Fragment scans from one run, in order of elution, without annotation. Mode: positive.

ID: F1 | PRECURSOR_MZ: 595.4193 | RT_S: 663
Ion m/z | rel. int.
181.038 | 41
231.143 | 42
259.141 | 51
268.163 | 42
273.153 | 78
289.178 | 43
315.193 | 48
348.256 | 63
371.262 | 55
441.296 | 54
587.318 | 46
592.462 | 58
593.288 | 42
593.410 | 100

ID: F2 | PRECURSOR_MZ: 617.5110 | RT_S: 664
Ion m/z | rel. int.
150.132 | 32
226.950 | 30
240.098 | 30
275.166 | 35
293.260 | 32
296.177 | 34
315.193 | 44
323.261 | 30
361.237 | 95
573.450 | 41
614.441 | 38
614.477 | 37
615.339 | 38
615.459 | 100

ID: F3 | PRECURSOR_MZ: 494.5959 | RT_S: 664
Ion m/z | rel. int.
133.084 | 17
134.998 | 16
158.963 | 38
218.201 | 18
226.950 | 48
280.140 | 16
289.124 | 18
330.239 | 17
427.288 | 17
455.311 | 100
456.314 | 33
457.154 | 19
457.321 | 30
492.860 | 19

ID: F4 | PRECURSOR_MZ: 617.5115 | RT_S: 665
Ion m/z | rel. int.
235.132 | 21
240.175 | 14
315.190 | 52
344.230 | 17
361.235 | 100
362.238 | 34
362.931 | 16
450.265 | 16
505.356 | 14
573.311 | 22
582.917 | 14
615.351 | 16
615.447 | 58
615.913 | 15

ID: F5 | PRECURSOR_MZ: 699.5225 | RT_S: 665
Ion m/z | rel. int.
226.951 | 51
275.160 | 40
301.176 | 52
307.151 | 29
315.190 | 48
330.215 | 100
331.221 | 28
344.232 | 28
361.234 | 33
375.209 | 27
430.907 | 42
653.475 | 54
654.475 | 31
697.455 | 35

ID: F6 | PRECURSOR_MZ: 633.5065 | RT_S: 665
Ion m/z | rel. int.
158.964 | 26
172.083 | 22
226.950 | 27
270.282 | 21
275.164 | 28
315.190 | 48
362.268 | 20
362.925 | 68
375.215 | 27
430.912 | 32
498.887 | 29
587.428 | 24
631.383 | 24
631.453 | 100

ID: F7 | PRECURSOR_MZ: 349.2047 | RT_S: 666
Ion m/z | rel. int.
130.161 | 63
139.117 | 73
188.146 | 52
203.177 | 46
215.981 | 46
219.216 | 48
242.199 | 46
281.254 | 70
287.933 | 62
301.104 | 56
305.176 | 52
331.262 | 54
347.134 | 51
347.252 | 100

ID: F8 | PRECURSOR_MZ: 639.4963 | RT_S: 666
Ion m/z | rel. int.
223.126 | 23
255.232 | 20
275.155 | 20
283.261 | 34
316.193 | 22
361.229 | 22
365.185 | 28
383.227 | 21
505.323 | 26
553.374 | 21
569.365 | 22
573.404 | 24
634.145 | 21
637.442 | 100

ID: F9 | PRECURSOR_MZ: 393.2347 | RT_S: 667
Ion m/z | rel. int.
134.096 | 100
147.115 | 14
149.023 | 15
166.086 | 14
167.032 | 14
191.094 | 14
281.860 | 14
282.208 | 14
284.293 | 18
311.176 | 19
322.253 | 39
323.258 | 65
390.210 | 17
391.345 | 15

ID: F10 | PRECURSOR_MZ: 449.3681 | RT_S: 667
Ion m/z | rel. int.
159.081 | 54
171.080 | 54
187.077 | 59
194.071 | 59
210.104 | 46
211.073 | 69
222.101 | 52
225.090 | 47
226.960 | 52
239.104 | 81
243.941 | 53
253.122 | 100
431.333 | 48
447.337 | 51

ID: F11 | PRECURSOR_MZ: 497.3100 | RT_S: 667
Ion m/z | rel. int.
158.965 | 31
175.147 | 10
226.953 | 68
242.283 | 13
254.133 | 10
329.250 | 9
343.204 | 11
362.924 | 21
366.850 | 10
455.313 | 61
456.323 | 22
494.562 | 100
495.299 | 10
495.567 | 39

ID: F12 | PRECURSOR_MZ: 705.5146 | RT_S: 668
Ion m/z | rel. int.
219.100 | 37
275.160 | 65
289.176 | 60
291.156 | 34
299.160 | 100
300.166 | 35
301.139 | 56
315.192 | 85
316.198 | 35
331.186 | 37
339.191 | 30
343.223 | 35
360.225 | 31
361.230 | 31

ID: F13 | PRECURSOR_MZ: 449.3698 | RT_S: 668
Ion m/z | rel. int.
171.081 | 24
187.076 | 100
197.095 | 22
199.075 | 19
211.075 | 20
211.107 | 23
213.086 | 24
221.097 | 32
225.087 | 60
225.131 | 33
226.097 | 27
226.953 | 19
253.120 | 52
309.191 | 18

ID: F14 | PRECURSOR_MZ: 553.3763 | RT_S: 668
Ion m/z | rel. int.
253.042 | 7
277.108 | 6
283.061 | 10
441.213 | 10
495.355 | 10
497.277 | 100
498.281 | 43
499.277 | 10
550.628 | 19
551.355 | 28
551.408 | 11
551.487 | 7
551.630 | 7
553.381 | 9

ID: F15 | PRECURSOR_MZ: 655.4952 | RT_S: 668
Ion m/z | rel. int.
275.163 | 89
289.179 | 74
291.155 | 100
315.193 | 89
319.216 | 48
331.188 | 41
333.200 | 75
335.216 | 44
359.214 | 83
360.226 | 53
361.233 | 72
531.367 | 47
611.460 | 53
653.388 | 42

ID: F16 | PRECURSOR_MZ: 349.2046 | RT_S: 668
Ion m/z | rel. int.
102.088 | 56
136.047 | 55
136.982 | 66
140.106 | 51
174.106 | 50
189.168 | 46
282.957 | 54
293.143 | 49
315.156 | 62
331.247 | 54
347.097 | 54
347.164 | 100
347.217 | 96
347.259 | 76

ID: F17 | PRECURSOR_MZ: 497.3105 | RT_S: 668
Ion m/z | rel. int.
158.964 | 16
221.081 | 16
226.952 | 55
269.124 | 11
362.933 | 10
409.205 | 10
413.267 | 10
430.909 | 12
441.298 | 10
455.304 | 46
456.312 | 15
494.563 | 100
495.569 | 59
495.663 | 11

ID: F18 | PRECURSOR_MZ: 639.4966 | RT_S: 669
Ion m/z | rel. int.
149.130 | 61
191.177 | 37
195.106 | 39
215.108 | 38
290.193 | 49
303.249 | 40
305.244 | 48
343.227 | 42
346.251 | 42
385.241 | 47
451.323 | 53
569.315 | 86
593.450 | 40
637.432 | 100

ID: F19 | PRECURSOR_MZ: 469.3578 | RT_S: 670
Ion m/z | rel. int.
116.053 | 91
129.986 | 35
131.073 | 38
172.111 | 100
181.158 | 40
189.162 | 37
265.962 | 41
296.334 | 34
398.984 | 54
425.876 | 40
440.220 | 36
467.335 | 51
467.503 | 37
467.539 | 37

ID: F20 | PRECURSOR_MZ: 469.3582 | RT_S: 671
Ion m/z | rel. int.
116.055 | 44
172.113 | 100
188.099 | 34
200.951 | 35
226.968 | 35
227.070 | 32
286.037 | 37
300.004 | 41
377.708 | 31
425.293 | 35
427.279 | 60
450.480 | 34
466.323 | 38
467.367 | 38

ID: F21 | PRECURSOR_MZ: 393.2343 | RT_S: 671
Ion m/z | rel. int.
134.096 | 100
149.022 | 32
172.114 | 55
226.977 | 29
229.104 | 33
291.157 | 29
291.184 | 33
322.253 | 30
333.195 | 30
346.164 | 35
348.192 | 31
359.240 | 29
390.173 | 31
391.187 | 59

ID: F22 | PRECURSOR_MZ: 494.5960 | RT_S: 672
Ion m/z | rel. int.
149.132 | 20
158.970 | 22
192.994 | 22
226.950 | 35
239.180 | 22
303.215 | 22
329.273 | 20
343.206 | 29
415.379 | 23
455.123 | 20
455.310 | 100
491.216 | 23
491.327 | 21
491.455 | 21

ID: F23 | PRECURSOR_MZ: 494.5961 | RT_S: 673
Ion m/z | rel. int.
124.110 | 20
195.115 | 18
214.248 | 19
226.183 | 21
226.950 | 31
270.272 | 23
289.103 | 20
314.694 | 21
359.202 | 18
362.928 | 32
427.218 | 18
455.313 | 100
456.314 | 43
491.346 | 19

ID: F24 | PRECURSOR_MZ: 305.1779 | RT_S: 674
Ion m/z | rel. int.
123.116 | 100
147.120 | 56
149.132 | 59
163.113 | 79
183.114 | 63
208.071 | 69
212.237 | 52
213.165 | 69
219.104 | 54
219.184 | 49
243.167 | 51
249.174 | 52
303.112 | 77
303.180 | 59

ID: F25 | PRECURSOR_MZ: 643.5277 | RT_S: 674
Ion m/z | rel. int.
235.131 | 18
236.140 | 23
261.099 | 18
275.160 | 27
285.182 | 25
315.190 | 17
342.212 | 23
365.197 | 24
441.297 | 20
599.463 | 18
640.409 | 45
640.454 | 43
640.950 | 19
641.471 | 100

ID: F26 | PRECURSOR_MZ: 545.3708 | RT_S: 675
Ion m/z | rel. int.
108.070 | 47
130.161 | 52
208.137 | 35
226.952 | 42
275.161 | 37
283.262 | 34
315.186 | 91
316.199 | 37
327.227 | 78
329.245 | 49
481.256 | 38
541.388 | 40
543.323 | 36
543.398 | 100

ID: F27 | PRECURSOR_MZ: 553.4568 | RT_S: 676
Ion m/z | rel. int.
190.062 | 22
209.017 | 30
254.285 | 40
265.959 | 23
282.278 | 28
282.310 | 27
283.059 | 28
285.147 | 23
464.523 | 38
550.625 | 56
551.351 | 100
551.445 | 27
551.633 | 43
551.833 | 21

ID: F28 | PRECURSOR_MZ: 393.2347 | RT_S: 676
Ion m/z | rel. int.
134.097 | 86
137.112 | 86
148.111 | 100
158.969 | 83
172.114 | 96
187.113 | 90
210.126 | 88
226.950 | 92
233.842 | 85
264.930 | 85
284.912 | 86
325.341 | 92
349.195 | 88
391.210 | 85

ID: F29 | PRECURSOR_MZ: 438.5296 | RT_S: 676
Ion m/z | rel. int.
177.131 | 68
185.881 | 58
195.137 | 58
197.228 | 58
271.130 | 58
315.155 | 78
315.181 | 72
369.002 | 62
398.122 | 64
426.435 | 81
436.105 | 59
436.221 | 59
436.255 | 100
436.291 | 62

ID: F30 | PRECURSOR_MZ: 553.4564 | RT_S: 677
Ion m/z | rel. int.
166.082 | 21
205.088 | 18
209.016 | 30
226.258 | 18
254.281 | 22
282.314 | 42
298.097 | 18
312.330 | 18
482.525 | 19
550.620 | 78
551.355 | 100
551.422 | 23
551.592 | 19
551.631 | 41

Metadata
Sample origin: Cyanobacteria
MS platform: maXis
Preparation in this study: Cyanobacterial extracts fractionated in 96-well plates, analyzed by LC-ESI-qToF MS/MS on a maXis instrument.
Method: LC-ESI-qToF MS/MS, maXis
Data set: Cyanobacteria
Repository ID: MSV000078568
